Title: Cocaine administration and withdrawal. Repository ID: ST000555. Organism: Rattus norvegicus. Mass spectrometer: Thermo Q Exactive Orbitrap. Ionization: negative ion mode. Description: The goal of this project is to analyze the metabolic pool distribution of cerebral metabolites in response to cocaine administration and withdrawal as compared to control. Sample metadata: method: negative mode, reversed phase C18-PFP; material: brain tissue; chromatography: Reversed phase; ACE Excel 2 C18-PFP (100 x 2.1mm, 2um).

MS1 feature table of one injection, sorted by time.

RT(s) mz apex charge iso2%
40 870.0 2.0e4 - -
40 617.0 2.0e4 - -
40 618.8 2.0e4 - -
40 601.9 2.0e4 - -
40 466.9 2.0e4 - -
40 488.1 2.0e4 - -
40 743.6 2.0e4 - -
40 938.8 1.9e4 - -
40 905.8 1.9e4 - -
40 202.1 1.9e4 - -
40 339.0 1.9e4 - -
40 948.8 1.9e4 1 -
40 623.9 1.9e4 - -
40 951.8 1.9e4 - -
40 777.5 1.9e4 - -
40 652.7 1.9e4 - -
40 883.2 1.9e4 - -
40 738.7 1.8e4 - -
40 482.0 1.8e4 - -
40 616.0 1.8e4 - -
40 434.8 1.8e4 - -
40 457.8 1.8e4 - -
40 571.0 1.8e4 - -
40 595.8 1.7e4 - -
40 663.8 1.7e4 - -
40 533.9 1.7e4 - -
40 560.7 1.7e4 - -
40 597.5 1.7e4 - -
40 548.8 1.6e4 - -
40 626.2 1.6e4 - -
40 500.9 1.6e4 - -
40 790.9 1.6e4 - -
40 693.8 1.6e4 - -
40 769.9 1.6e4 - -
40 785.0 1.6e4 - -
40 522.8 1.6e4 - -
40 786.9 1.6e4 - -
40 545.0 1.5e4 - -
40 677.5 1.5e4 - -
40 537.1 1.5e4 - -
